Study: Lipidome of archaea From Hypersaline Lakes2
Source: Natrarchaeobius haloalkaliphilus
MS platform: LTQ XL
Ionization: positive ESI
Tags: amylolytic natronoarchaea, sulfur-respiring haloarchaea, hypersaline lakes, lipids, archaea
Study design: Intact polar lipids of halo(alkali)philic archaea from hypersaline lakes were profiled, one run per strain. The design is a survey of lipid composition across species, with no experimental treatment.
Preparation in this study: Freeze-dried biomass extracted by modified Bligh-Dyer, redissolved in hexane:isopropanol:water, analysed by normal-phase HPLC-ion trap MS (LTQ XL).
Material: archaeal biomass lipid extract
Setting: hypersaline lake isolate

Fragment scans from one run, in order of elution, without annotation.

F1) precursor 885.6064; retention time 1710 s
Peak m/z | 867.5358 | 842.7293 | 841.6072 | 798.7499 | 797.5504 | 780.3760 | 753.4763 | 735.7146 | 665.6422 | 636.5417 | 635.5326 | 621.5864 | 603.4354 | 591.4111 | 577.5494 | 559.2348 | 529.4249 | 515.4235 | 485.4498 | 469.5414 | 441.4332 | 397.3151 | 384.3472 | 383.3785 | 355.1942 | 354.3247 | 353.3105 | 339.2878 | 337.3920 | 309.3360 | 293.2552 | 277.2004 | 265.3161 | 221.2031 | 219.1784 | 177.2217
Height | 122 | 234 | 666 | 239 | 694 | 136 | 271 | 121 | 215 | 197 | 999 | 164 | 275 | 108 | 282 | 121 | 360 | 129 | 315 | 111 | 410 | 437 | 175 | 367 | 153 | 139 | 617 | 745 | 183 | 567 | 116 | 193 | 666 | 298 | 175 | 212

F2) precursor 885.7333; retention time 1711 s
Peak m/z | 842.6463 | 841.7056 | 798.5594 | 797.6140 | 779.3958 | 753.6086 | 709.5085 | 691.4589 | 666.4988 | 665.6426 | 647.0207 | 636.4708 | 635.4868 | 621.4698 | 603.5806 | 577.5977 | 573.5167 | 529.4824 | 515.3786 | 513.5682 | 485.4280 | 471.3932 | 441.3531 | 399.4634 | 397.4139 | 383.4692 | 381.4249 | 353.3235 | 340.2642 | 339.3463 | 327.3107 | 311.2296 | 309.2621 | 283.1921 | 265.2477 | 221.2030
Height | 302 | 489 | 204 | 339 | 177 | 198 | 149 | 86 | 97 | 150 | 88 | 258 | 999 | 98 | 139 | 199 | 245 | 129 | 83 | 82 | 239 | 125 | 316 | 108 | 487 | 685 | 138 | 421 | 88 | 576 | 116 | 120 | 584 | 82 | 355 | 369

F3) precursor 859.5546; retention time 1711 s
Peak m/z | 841.5617 | 815.6509 | 771.6767 | 753.3757 | 727.5859 | 709.5950 | 683.7252 | 665.4445 | 636.4420 | 635.4066 | 621.5043 | 617.5012 | 595.5677 | 591.4625 | 577.1710 | 573.3470 | 551.4514 | 547.4982 | 529.3340 | 507.5868 | 485.4578 | 445.1597 | 441.3760 | 400.7455 | 397.2307 | 358.2972 | 357.3056 | 353.3264 | 313.3254 | 311.2338 | 309.3238 | 265.2294 | 223.2525 | 221.2590 | 219.2076 | 177.0921
Height | 107 | 441 | 700 | 157 | 237 | 157 | 226 | 152 | 345 | 999 | 160 | 237 | 211 | 235 | 168 | 152 | 174 | 151 | 358 | 120 | 300 | 150 | 403 | 122 | 399 | 204 | 959 | 583 | 977 | 193 | 578 | 518 | 163 | 340 | 160 | 286

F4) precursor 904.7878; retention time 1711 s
Peak m/z | 888.7236 | 887.6125 | 886.6214 | 885.6274 | 841.7186 | 635.5571 | 397.3107 | 383.3200 | 353.2249 | 339.2990 | 309.3229 | 265.1720 | 221.2235
Height | 48 | 184 | 474 | 999 | 33 | 40 | 35 | 38 | 33 | 39 | 37 | 33 | 27

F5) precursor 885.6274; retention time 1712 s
Peak m/z | 867.7829 | 842.6557 | 841.6165 | 798.6926 | 797.7227 | 779.2055 | 753.5575 | 692.6721 | 647.4026 | 636.5388 | 635.4195 | 621.5412 | 603.4265 | 577.4853 | 573.5239 | 559.4844 | 547.3312 | 529.4611 | 515.2654 | 485.3353 | 471.4557 | 469.5760 | 441.3450 | 425.4923 | 397.3465 | 384.4453 | 383.4155 | 353.2291 | 340.3306 | 339.3300 | 309.2241 | 295.2814 | 267.2226 | 265.3117 | 221.2253 | 177.1967
Height | 134 | 256 | 628 | 233 | 509 | 114 | 193 | 118 | 218 | 176 | 999 | 254 | 137 | 165 | 168 | 227 | 167 | 174 | 153 | 286 | 119 | 148 | 557 | 169 | 272 | 221 | 683 | 610 | 160 | 956 | 551 | 184 | 131 | 458 | 447 | 167

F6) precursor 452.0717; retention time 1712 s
Peak m/z | 444.0351 | 443.2893 | 432.4574 | 415.3228 | 354.9218 | 353.2064 | 326.8747 | 318.3348 | 309.3629 | 273.7894 | 265.2823 | 243.2428 | 230.2581 | 221.7846 | 221.1249 | 207.8084 | 199.1361 | 177.1740 | 133.1704
Height | 61 | 155 | 29 | 30 | 45 | 34 | 392 | 999 | 58 | 175 | 127 | 61 | 47 | 31 | 227 | 47 | 45 | 43 | 37

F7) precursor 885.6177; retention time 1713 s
Peak m/z | 867.8690 | 842.6314 | 841.5530 | 798.7673 | 797.7319 | 754.7425 | 753.5609 | 709.5537 | 691.3207 | 636.5102 | 635.4183 | 621.4967 | 617.4020 | 603.6191 | 577.5196 | 573.5881 | 557.5777 | 529.4517 | 515.5641 | 485.3173 | 471.1693 | 441.3115 | 427.2778 | 397.3295 | 383.3506 | 381.3984 | 353.1206 | 340.2748 | 339.2992 | 337.4183 | 311.2336 | 309.1449 | 265.2302 | 221.2228 | 219.2178 | 177.1588
Height | 133 | 214 | 810 | 155 | 567 | 135 | 275 | 225 | 163 | 120 | 999 | 164 | 122 | 152 | 181 | 190 | 153 | 389 | 117 | 319 | 148 | 408 | 112 | 528 | 674 | 148 | 384 | 122 | 817 | 261 | 143 | 659 | 444 | 436 | 163 | 111

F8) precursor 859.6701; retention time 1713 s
Peak m/z | 841.5646 | 816.5097 | 815.7200 | 772.6562 | 771.6302 | 727.6333 | 709.5494 | 683.5532 | 639.5679 | 636.5225 | 635.4973 | 621.3925 | 596.7495 | 595.5858 | 573.3802 | 551.3973 | 547.5413 | 533.2936 | 485.3129 | 441.3687 | 401.1001 | 399.4146 | 398.4396 | 397.3195 | 358.4343 | 357.3175 | 355.3451 | 353.3158 | 314.1905 | 313.2633 | 309.3640 | 269.2322 | 267.2984 | 265.1610 | 221.2581 | 219.1138
Height | 99 | 117 | 409 | 251 | 453 | 127 | 136 | 244 | 179 | 128 | 999 | 95 | 108 | 131 | 169 | 141 | 128 | 108 | 259 | 303 | 218 | 81 | 160 | 319 | 242 | 842 | 86 | 598 | 112 | 670 | 340 | 170 | 169 | 363 | 319 | 95

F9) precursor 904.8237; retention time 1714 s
Peak m/z | 888.6531 | 887.5997 | 886.6931 | 885.6965 | 841.6387 | 635.4058 | 485.3950 | 441.3400 | 397.2909 | 383.2027 | 353.3040 | 339.3207 | 309.2859 | 265.1760 | 221.1967
Height | 46 | 179 | 487 | 999 | 22 | 40 | 25 | 28 | 31 | 39 | 34 | 47 | 41 | 36 | 27

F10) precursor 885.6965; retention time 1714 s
Peak m/z | 868.6138 | 867.7080 | 842.5615 | 841.7005 | 798.6845 | 797.6696 | 779.5692 | 753.4636 | 665.4845 | 636.4543 | 635.5392 | 621.6974 | 617.4809 | 603.3916 | 577.5643 | 573.3752 | 559.1383 | 547.4016 | 533.5678 | 529.3632 | 485.2703 | 441.4102 | 427.0563 | 425.6816 | 399.3473 | 397.3534 | 383.3679 | 381.4255 | 355.4404 | 354.3845 | 353.3372 | 339.2814 | 309.2670 | 265.2461 | 221.1762 | 219.2430
Height | 122 | 126 | 309 | 929 | 111 | 600 | 219 | 267 | 301 | 226 | 999 | 186 | 223 | 165 | 236 | 284 | 110 | 128 | 126 | 419 | 300 | 645 | 162 | 159 | 108 | 526 | 853 | 107 | 119 | 129 | 615 | 938 | 802 | 541 | 452 | 135

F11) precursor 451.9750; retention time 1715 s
Peak m/z | 443.4583 | 432.2824 | 415.4209 | 354.8481 | 353.3212 | 326.8708 | 319.2446 | 318.3325 | 309.2417 | 265.8168 | 265.1034 | 251.7215 | 243.1261 | 229.7621 | 221.2780 | 133.1272 | 97.1301
Height | 152 | 23 | 31 | 32 | 23 | 400 | 26 | 999 | 48 | 21 | 120 | 28 | 42 | 242 | 245 | 38 | 36

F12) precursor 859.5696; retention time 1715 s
Peak m/z | 816.7054 | 815.7266 | 797.1586 | 772.7533 | 771.6924 | 753.3190 | 727.6135 | 709.3046 | 683.6597 | 665.2476 | 639.4720 | 636.5110 | 635.5582 | 621.4531 | 595.4026 | 591.4393 | 577.4651 | 573.4196 | 551.4948 | 547.5392 | 529.3488 | 507.4973 | 485.4682 | 441.3268 | 399.3904 | 397.2128 | 358.2618 | 357.3516 | 353.3611 | 313.3076 | 309.2109 | 267.2667 | 265.1523 | 221.2544 | 219.1004 | 177.1933
Height | 280 | 864 | 112 | 196 | 480 | 204 | 178 | 131 | 141 | 204 | 306 | 156 | 999 | 163 | 257 | 124 | 234 | 150 | 219 | 123 | 391 | 108 | 270 | 268 | 142 | 541 | 125 | 905 | 487 | 882 | 598 | 138 | 571 | 613 | 125 | 393
